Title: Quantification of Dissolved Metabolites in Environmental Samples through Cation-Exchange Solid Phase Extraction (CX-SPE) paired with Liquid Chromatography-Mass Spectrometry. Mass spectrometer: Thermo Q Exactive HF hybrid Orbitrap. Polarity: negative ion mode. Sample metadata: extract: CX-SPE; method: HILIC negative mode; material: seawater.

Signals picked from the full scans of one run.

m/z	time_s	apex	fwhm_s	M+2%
65.013	3	2.3e6	9	-
100.998	3	1.8e6	4	-
68.013	3	1.4e6	4	-
83.024	3	1.4e6	4	-
66.009	3	9.5e5	4	-
69.008	3	8.0e5	7	-
99.019	3	6.3e5	4	-
93.008	3	5.5e5	11	-
80.000	3	4.5e5	6	-
72.992	3	4.2e5	4	-
97.003	3	3.9e5	4	-
98.024	3	3.9e5	4	-
95.024	3	3.0e5	4	-
111.019	3	2.9e5	4	-
109.040	3	2.9e5	4	-
65.997	6	1.6e6	7	-
73.016	6	1.2e6	6	-
74.024	6	3.9e5	7	-
61.987	8	8.9e6	6	-
85.998	8	7.1e6	3	-
66.009	8	1.0e6	3	-
88.039	8	8.5e5	3	-
116.927	9	7.3e6	6	-
96.959	9	1.3e6	11	-
75.008	9	7.0e5	145	-
105.045	9	5.9e5	18	-
90.009	9	4.8e5	4	-
88.003	9	3.2e5	6	-
122.035	9	2.9e5	18	-
80.964	10	1.4e6	19	-
132.056	10	9.7e5	7	-
131.035	10	5.1e5	5	-
171.067	10	4.4e5	7	-
118.040	10	4.1e5	6	-
100.985	10	3.8e5	262	-
61.001	12	5.1e5	33	-
61.996	12	4.8e5	29	-
158.007	15	4.1e5	59	-
73.028	15	3.4e5	160	-
86.024	19	5.1e5	15	-
106.040	20	1.2e7	18	-
107.035	20	1.8e6	13	-
91.029	20	1.5e6	18	-
109.040	20	1.4e6	18	-
92.024	20	8.7e5	6	-
120.056	20	8.2e5	19	-
145.051	20	7.5e5	9	-
130.040	20	7.4e5	10	7
121.051	20	6.5e5	19	-
133.051	20	5.6e5	17	-
136.051	20	5.2e5	20	-
147.067	20	4.3e5	17	-
134.035	20	4.2e5	18	-
159.067	20	4.0e5	9	-
150.066	20	4.0e5	6	-
148.051	20	3.9e5	19	-
110.035	20	3.8e5	6	-
186.078	20	3.8e5	9	-
90.009	20	3.6e5	11	-
93.008	20	3.4e5	7	-
66.009	20	3.3e5	6	-
107.024	20	3.0e5	8	-
114.935	29	3.9e5	77	-
86.024	33	5.4e5	15	-
96.976	35	3.6e5	32	-
80.964	43	8.5e5	85	-
210.059	43	5.2e5	13	-
214.081	43	4.9e5	7	-
61.996	43	4.6e5	23	-
136.051	46	4.7e5	24	-
95.024	46	3.1e5	14	-
163.062	47	4.2e5	14	-
122.035	48	2.9e5	11	-
86.024	49	5.2e5	79	-
110.035	49	3.4e5	25	-
91.029	50	1.3e6	49	-
82.040	50	1.1e6	24	-
68.013	50	5.3e5	14	-
82.029	50	4.5e5	25	-
66.009	50	3.6e5	11	-
61.001	53	4.8e5	15	-
124.051	54	3.2e5	33	-
96.976	62	3.9e5	30	-
107.043	63	5.6e5	24	-
131.035	63	3.9e5	13	-
159.067	63	3.2e5	6	-
118.040	71	4.1e5	8	-
120.056	72	7.3e5	7	-
96.976	74	3.7e5	15	-
136.051	77	3.7e5	6	-
239.067	83	1.6e6	8	2
238.072	83	7.1e5	8	25
106.040	84	8.6e6	9	-
222.077	84	6.2e5	7	-
121.051	84	4.9e5	7	-
145.051	84	4.8e5	9	-
130.040	84	4.1e5	8	-
131.035	84	3.2e5	8	-
122.035	84	2.8e5	7	-
147.067	84	2.8e5	8	-
159.067	84	2.8e5	8	-
92.024	85	6.1e5	9	-
163.062	85	3.9e5	8	-
66.009	85	3.4e5	6	-
148.051	85	3.2e5	9	-
293.176	86	5.0e5	8	-
326.086	86	3.9e5	9	-
199.170	87	2.1e6	8	-
227.990	87	8.7e5	8	-
210.041	87	3.6e5	7	-
61.987	88	2.2e6	5	-
255.026	88	8.0e5	6	-
185.154	90	4.5e5	8	-
255.103	90	3.5e5	7	-
171.138	92	3.2e6	7	-
114.935	93	5.4e5	9	-
173.118	93	3.3e5	7	-
157.123	94	1.3e7	6	-
253.087	94	9.6e5	7	-
298.055	95	2.7e6	7	-
194.082	95	1.6e6	9	-
120.056	95	8.4e5	5	-
90.009	95	3.2e5	9	-
106.040	96	1.9e7	5	-
83.024	96	2.5e6	5	-
109.040	96	2.2e6	18	-
107.035	96	2.1e6	5	-
65.013	96	1.9e6	4	-
82.040	96	1.6e6	5	-
92.024	96	1.5e6	4	-
132.056	96	1.3e6	8	-
202.108	96	9.2e5	6	-
121.051	96	8.7e5	8	-
130.040	96	7.4e5	14	-
136.051	96	7.1e5	13	-
110.035	96	7.0e5	6	-
105.045	96	6.8e5	14	-
124.051	96	6.7e5	4	-
171.067	96	6.5e5	5	-
150.066	96	6.3e5	11	-
133.051	96	6.1e5	7	-
131.035	96	6.0e5	5	-
186.078	96	5.8e5	11	-
147.067	96	5.5e5	5	-
66.009	96	5.1e5	6	-
157.051	96	4.8e5	13	-
134.035	96	4.7e5	18	-
336.328	96	4.5e5	11	-
108.056	96	4.2e5	12	-
177.077	96	3.7e5	11	-
61.116	96	3.5e5	19	-
173.083	96	3.2e5	11	-
97.040	96	3.1e5	4	-
134.071	96	3.1e5	14	-
287.039	96	3.0e5	9	-
187.061	96	3.0e5	11	-
116.024	96	2.9e5	15	-
65.997	96	2.9e5	14	-
198.078	96	2.8e5	15	-
141.000	97	1.7e6	10	-
148.112	97	7.7e5	10	-
68.013	97	7.2e5	7	-
211.277	97	7.2e5	8	-
212.877	97	7.2e5	8	-
177.092	97	5.8e5	7	-
96.976	97	4.9e5	33	-
283.639	97	4.3e5	15	-
135.035	97	3.5e5	11	-
221.082	97	3.4e5	6	-
283.629	97	2.9e5	15	-
93.008	97	2.8e5	16	-
212.075	97	7.5e8	10	4
61.995	97	8.2e6	59	-
62.996	97	6.0e6	1079	-
61.987	97	3.6e6	11	-
227.038	97	3.3e6	6	-
114.935	97	4.1e5	6	-
63.961	97	3.1e5	9	-
143.107	98	1.3e7	6	-
61.001	98	9.4e5	17	-
284.268	98	3.3e5	141	-
215.165	98	2.9e5	8	-
167.057	99	1.4e6	624	-
210.059	99	1.0e6	11	-
183.004	99	9.4e5	7	-
228.070	99	7.1e5	15	-
61.996	99	6.6e5	23	-
82.029	99	5.1e5	18	-
148.051	99	4.9e5	17	-
92.049	99	3.5e5	10	-
210.041	100	5.6e6	6	-
255.233	100	2.3e6	559	-
205.159	100	5.9e5	439	-
198.059	100	5.6e5	8	-
121.028	100	3.8e5	7	-
189.077	100	3.0e5	12	-
283.265	101	1.5e6	538	-
213.022	101	1.4e6	7	-
206.047	101	5.5e5	295	-
163.076	101	2.9e5	6	-
165.040	102	7.8e5	7	-
377.143	102	4.8e5	100	-
91.029	103	1.7e6	13	-
107.043	103	8.3e5	4	-
145.051	103	7.7e5	9	-
163.062	103	6.5e5	9	-
133.051	103	6.3e5	10	-
118.040	103	5.7e5	18	-
81.045	103	5.6e5	13	-
139.006	103	4.8e5	283	-
123.055	103	4.8e5	13	-
122.035	103	4.7e5	12	-
95.024	103	4.5e5	18	-
159.067	103	4.3e5	17	-
111.055	103	4.0e5	18	-
162.078	103	3.6e5	5	-
138.066	103	3.4e5	14	-
135.067	103	3.1e5	17	-
175.062	103	3.1e5	9	-
96.056	103	3.1e5	14	-
149.046	103	2.9e5	13	-
185.118	103	2.8e5	11	-
241.018	104	6.5e5	7	-
61.001	106	5.4e5	12	-
242.176	106	3.3e5	8	-
129.091	107	6.5e6	6	-
215.002	107	5.8e5	7	-
173.118	109	1.6e6	6	-
171.102	109	1.2e6	11	-
145.086	109	5.1e5	6	-
123.067	109	4.0e5	4	-
181.991	109	5.5e6	6	4
182.155	109	2.2e6	12	-
114.935	109	3.3e5	9	-
232.968	111	5.6e5	7	-
149.060	112	4.0e5	7	-
227.002	112	2.9e5	8	-
152.035	113	3.8e5	8	-
112.985	114	2.2e6	5	-
68.995	114	3.1e5	5	-
61.001	116	3.7e5	8	-
184.991	116	3.3e5	6	-
230.013	117	1.0e6	6	-
117.091	117	6.6e5	7	-
243.033	117	2.9e5	6	-
165.055	118	4.8e6	6	-
237.077	119	3.2e5	7	-
115.075	120	2.0e7	6	-
166.014	120	1.3e6	6	-
183.102	120	4.8e5	6	-
220.989	120	3.0e5	6	-
199.007	121	8.6e7	6	4
93.033	121	5.3e5	9	-
135.044	121	5.3e5	7	-
96.976	121	5.0e5	6	-
137.024	121	4.1e5	5	-
149.076	121	3.9e5	8	-
168.030	122	4.7e5	6	-
159.102	123	2.2e6	6	-
215.002	123	6.0e5	7	-
180.033	123	2.8e5	6	-
138.019	125	4.8e6	6	-
239.002	126	3.6e5	6	-
131.070	126	3.0e5	7	-
96.976	128	4.7e5	7	-
184.991	128	3.7e7	6	5
114.935	128	3.8e5	6	-
157.086	129	3.8e5	17	-
135.044	129	3.1e5	5	-
173.081	130	4.5e5	7	-
151.039	130	2.8e5	6	-
96.976	132	4.4e5	10	-
137.076	133	5.7e5	4	-
91.021	134	2.7e6	4	-
237.124	134	5.5e5	47	-
192.042	134	2.9e5	4	-
74.990	134	2.8e5	4	-
138.019	135	3.1e6	5	-
101.060	135	2.5e6	4	-
137.076	135	1.7e6	3	-
94.029	135	1.4e6	5	-
167.087	135	1.2e6	5	-
159.102	135	7.5e5	5	-
136.070	135	6.8e5	4	-
128.083	135	6.6e5	3	-
256.029	135	3.0e5	5	-
145.086	136	3.3e6	4	-
121.028	136	3.0e6	5	-
143.071	136	8.5e5	8	-
157.050	136	4.1e5	7	-
133.051	136	3.9e5	10	-
226.108	136	3.8e5	4	-
148.051	136	3.5e5	15	-
136.051	136	3.5e5	15	-
187.097	136	3.4e5	5	-
257.176	136	3.2e5	4	-
150.067	136	3.1e5	15	-
159.067	136	3.0e5	7	-
117.055	137	1.6e6	5	-
121.075	137	5.3e5	4	-
129.055	137	5.3e5	5	-
243.160	137	3.9e5	4	-
186.113	138	4.6e5	6	-
87.044	138	4.1e5	161	-
85.028	139	3.7e5	167	-
169.098	140	5.1e5	38	-
96.976	143	4.8e5	5	-
95.979	145	8.1e5	140	-
96.976	148	5.2e5	6	-
170.996	148	3.8e5	160	-
167.997	148	3.2e5	18	-
96.976	155	5.8e5	7	-
131.070	158	1.6e6	21	-
145.051	167	6.6e5	6	-
130.040	167	5.3e5	7	-
133.051	167	4.4e5	16	-
131.035	167	4.0e5	6	-
150.067	167	3.2e5	8	-
90.009	167	2.8e5	5	-
96.976	169	6.1e5	14	-
135.944	169	4.4e5	130	-
79.956	172	6.2e5	6	-
114.935	173	3.0e6	9	44
339.905	173	4.0e5	8	-
93.972	173	3.1e5	9	-
139.965	173	1.7e7	9	5
123.901	173	4.0e5	9	-
132.867	173	3.6e5	22	-
337.906	174	8.9e5	9	-
79.956	174	7.0e5	5	-
124.051	177	2.8e5	18	-
106.040	178	8.1e6	6	-
65.013	178	9.9e5	5	-
92.024	178	6.0e5	6	-
110.035	178	3.2e5	6	-
136.051	178	3.1e5	9	-
92.024	184	8.8e5	3	-
106.040	185	1.3e7	7	-
83.024	185	2.4e6	7	-
107.035	185	2.1e6	7	-
109.040	185	1.9e6	7	-
65.013	185	1.5e6	6	-
91.029	185	1.5e6	7	-
82.040	185	1.4e6	7	-
132.056	185	1.3e6	7	5
119.975	185	1.0e6	9	-
145.051	185	8.2e5	7	-
120.056	185	8.1e5	7	-
121.051	185	7.3e5	10	-
81.045	185	6.9e5	7	-
130.040	185	6.4e5	6	-
68.013	185	6.3e5	7	-
105.045	185	6.1e5	10	-
133.051	185	5.9e5	16	23
136.051	185	5.9e5	6	-
163.062	185	5.4e5	7	-
118.040	185	5.0e5	17	-
82.029	185	5.0e5	7	-
171.067	185	5.0e5	17	-
131.035	185	4.9e5	10	-
110.035	185	4.9e5	7	-
148.051	185	4.7e5	7	-
124.051	185	4.4e5	7	-
66.009	185	4.4e5	5	-
123.055	185	4.3e5	11	-
157.051	185	4.3e5	18	-
122.035	185	4.2e5	7	-
150.067	185	4.1e5	6	-
147.067	185	4.0e5	7	-
159.067	185	3.8e5	10	-
186.078	185	3.8e5	7	-
95.024	185	3.4e5	7	-
96.056	185	3.3e5	7	-
177.078	185	3.2e5	7	-
111.055	185	3.1e5	7	-
138.066	185	3.0e5	7	-
107.024	185	3.0e5	6	-
173.083	185	2.9e5	7	-
123.067	185	2.9e5	4	-
90.009	185	2.9e5	5	-
175.062	185	2.8e5	10	-
172.062	185	2.8e5	7	-
80.964	186	7.2e5	74	-
134.035	186	4.8e5	7	-
65.997	186	3.0e5	7	-
129.060	188	7.2e6	14	-
133.991	194	4.7e5	11	-
61.987	195	2.4e6	16	-
61.996	196	3.5e5	50	-
228.033	199	2.8e5	21	-
66.009	204	3.4e5	9	-
122.035	207	3.9e5	17	-
136.990	209	1.1e6	11	-
128.941	211	3.1e5	8	-
65.013	216	1.1e6	4	-
92.024	216	6.6e5	4	-
145.051	216	5.3e5	5	-
107.043	216	4.5e5	4	-
68.013	216	4.2e5	4	-
163.062	216	3.6e5	5	-
